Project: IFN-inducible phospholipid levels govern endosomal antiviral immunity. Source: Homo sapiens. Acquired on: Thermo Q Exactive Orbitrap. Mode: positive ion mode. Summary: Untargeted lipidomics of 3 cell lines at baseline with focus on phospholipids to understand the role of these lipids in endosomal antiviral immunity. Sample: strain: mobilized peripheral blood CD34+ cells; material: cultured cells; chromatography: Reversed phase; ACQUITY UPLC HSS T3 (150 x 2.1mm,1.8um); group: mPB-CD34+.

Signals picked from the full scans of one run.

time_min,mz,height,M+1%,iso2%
8.00,516.356,2.2e4,-,-
8.00,329.243,2.2e4,-,-
8.00,457.305,8.6e3,-,-
8.00,183.194,7.5e3,-,-
8.00,239.248,6.6e3,-,-
8.00,232.145,6.5e3,-,-
8.00,129.130,6.2e3,-,-
8.01,242.248,1.2e4,-,-
8.01,184.889,9.8e3,-,-
8.01,411.246,9.4e3,-,-
8.01,370.295,7.8e3,-,-
8.01,213.185,7.4e3,-,-
8.01,129.111,7.3e3,-,-
8.01,377.268,6.7e3,-,-
8.03,816.641,3.0e4,45,-
8.03,132.181,1.3e4,-,-
8.03,235.254,1.1e4,-,-
8.03,249.271,8.3e3,-,-
8.03,470.368,7.0e3,-,-
8.03,502.410,6.8e3,-,-
8.03,127.130,6.6e3,-,-
8.04,284.295,2.4e4,-,-
8.04,141.133,2.3e4,-,-
8.04,238.228,8.5e3,-,-
8.04,196.181,8.4e3,-,-
8.04,235.339,7.0e3,-,-
8.04,171.132,6.7e3,-,-
8.04,213.149,6.5e3,-,-
8.06,132.133,3.6e4,-,-
8.06,225.149,7.9e3,-,-
8.06,171.113,7.1e3,-,-
8.06,182.032,6.6e3,-,-
8.07,423.308,1.4e4,-,-
8.07,187.144,9.0e3,-,-
8.07,318.918,8.1e3,-,-
8.07,813.542,7.1e3,-,-
8.07,156.102,7.0e3,-,-
8.09,772.616,3.2e4,45,-
8.09,132.147,1.1e4,-,-
8.09,744.552,8.0e3,-,-
8.09,428.385,8.0e3,-,-
8.09,186.185,7.4e3,-,-
8.09,218.191,6.7e3,-,-
8.10,286.310,1.7e4,-,-
8.10,168.158,1.1e4,-,-
8.12,358.368,1.6e4,-,-
8.13,332.292,4.4e4,-,-
8.13,210.197,8.2e3,-,-
8.13,447.346,7.0e3,-,-
8.15,132.144,3.9e4,-,-
8.15,236.236,3.1e4,-,-
8.15,134.145,1.6e4,-,-
8.15,132.096,1.4e4,-,-
8.15,466.911,1.1e4,-,-
8.15,265.276,9.0e3,-,-
8.15,355.688,7.8e3,-,-
8.15,164.144,6.7e3,-,-
8.15,211.194,6.2e3,-,-
8.16,728.588,3.1e4,-,-
8.16,312.362,2.1e4,-,-
8.16,759.572,1.1e4,-,-
8.16,277.176,1.0e4,-,-
8.16,198.199,9.7e3,-,-
8.16,156.079,9.2e3,-,-
8.16,180.045,7.0e3,-,-
8.18,397.271,1.8e4,-,-
8.18,359.316,1.5e4,-,-
8.18,457.284,1.4e4,-,-
8.18,418.989,6.9e3,-,-
8.18,213.185,6.8e3,-,-
8.21,221.211,1.0e4,-,-
8.22,267.280,1.1e4,-,-
8.22,136.087,8.9e3,-,-
8.22,227.212,8.3e3,-,-
8.22,263.237,8.2e3,-,-
8.22,419.276,7.5e3,-,-
8.22,368.933,7.1e3,-,-
8.22,168.113,6.2e3,-,-
8.25,684.562,3.9e4,44,-
8.25,155.148,3.5e4,-,-
8.25,132.134,2.8e4,-,-
8.25,472.411,1.9e4,-,-
8.25,169.164,1.1e4,-,-
8.25,733.556,8.1e3,-,-
8.25,237.137,7.9e3,-,-
8.27,244.932,1.1e4,-,-
8.27,127.119,9.6e3,-,-
8.27,388.254,8.1e3,-,-
8.28,401.341,4.4e4,34,-
8.28,556.442,8.8e3,-,-
8.28,185.129,7.6e3,-,-
8.28,137.107,6.3e3,-,-
8.30,235.222,1.2e4,-,-
8.30,150.128,8.3e3,-,-
8.31,358.308,1.9e4,-,-
8.31,183.194,8.6e3,-,-
8.31,182.165,7.6e3,-,-
8.31,157.097,6.3e3,-,-
8.33,399.347,6.0e4,31,-
8.33,421.328,4.5e4,27,-
